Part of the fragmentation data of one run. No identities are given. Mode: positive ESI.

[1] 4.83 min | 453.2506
453.2453(100); 451.2641(40); 451.2917(16); 437.2542(11); 277.2215(11); 326.1602(10); 252.0724(10); 406.8202(10); 407.1092(10); 348.1563(9); 227.0711(9); 358.1644(9); 137.0998(9); 309.1396(9)

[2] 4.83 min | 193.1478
83.0724(100); 138.1278(84); 84.0803(54); 82.0641(46); 162.0586(23); 147.0593(22); 147.1196(21); 165.0645(20); 167.0367(19); 146.9821(19); 171.0668(19); 108.0403(19); 133.1026(19); 139.1323(19)

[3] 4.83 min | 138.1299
138.1263(100); 122.1033(27); 108.0817(26); 93.0719(26); 96.0839(21); 97.0955(21); 120.0465(21); 110.0937(18); 95.0817(17); 116.9765(16); 121.0976(14); 136.1205(10); 82.0640(8); 110.1189(5)

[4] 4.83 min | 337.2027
335.2177(100); 337.1988(69); 330.1945(31); 97.1007(28); 304.6873(28); 125.0986(25); 165.1259(25); 153.0859(24); 261.1389(24); 280.1152(24); 283.1244(23); 296.1500(23); 277.1089(23); 306.1271(22)

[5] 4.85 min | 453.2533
451.2684(100); 177.0597(24); 109.0729(23); 377.2362(23); 426.2501(22); 309.1709(22); 400.6656(22); 337.1013(21); 431.6786(21); 145.0994(21); 334.0789(21); 224.0878(20); 295.1267(20); 111.0816(20)

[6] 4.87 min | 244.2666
244.2639(100); 205.1275(15); 173.0366(12); 91.0563(12); 189.0843(11); 213.0802(11); 227.2633(10); 97.9919(9); 189.1062(9); 212.0805(9); 207.1075(9); 237.0696(9); 150.0356(9); 162.0714(9)

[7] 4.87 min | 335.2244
335.2207(100); 211.0838(7); 285.1643(7); 209.1547(7); 259.8863(7); 161.0949(6); 287.9572(6); 324.1974(6); 287.1405(6); 150.9536(6); 159.1407(6); 315.1044(6); 133.0866(6); 315.1489(6)

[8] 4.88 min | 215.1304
105.0569(100); 205.1161(29); 114.0994(26); 185.1072(26); 123.0680(25); 147.0884(24); 133.9674(24); 106.0636(23); 159.1181(23); 141.0948(22); 197.1122(22); 125.9929(21); 97.9919(20); 192.0983(18)

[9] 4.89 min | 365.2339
365.2305(100); 363.2216(12); 334.1926(10); 257.1731(8); 258.1059(8); 207.0591(8); 177.0919(7); 305.1362(7); 353.1845(7); 226.1219(7); 251.1228(7); 321.1875(7); 336.1783(7); 345.1779(7)

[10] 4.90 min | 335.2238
335.2203(100); 295.1788(26); 320.1256(23); 196.0967(20); 286.1098(19); 329.1654(19); 197.1348(19); 283.1183(19); 221.0844(18); 314.1432(18); 294.1368(18); 218.1227(18); 290.1569(17); 133.0983(17)

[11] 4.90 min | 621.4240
621.4204(100); 619.3774(10); 227.1292(6); 555.3094(5); 547.3574(4); 261.9183(3); 431.2292(3); 225.1145(3); 413.2169(3); 367.2146(3); 601.3287(3); 603.3586(3); 619.7097(3); 171.1153(3)

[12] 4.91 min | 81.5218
79.0182(100)

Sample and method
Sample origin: Homo sapiens
Instrument: maXis
Study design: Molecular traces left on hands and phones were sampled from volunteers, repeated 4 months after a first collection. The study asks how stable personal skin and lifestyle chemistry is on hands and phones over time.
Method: maXis Impact, ESI positive
Time: 4 months after first collection (Time2)
Extract: ethanol-water (1:1)
Material: phone surface swab
Project: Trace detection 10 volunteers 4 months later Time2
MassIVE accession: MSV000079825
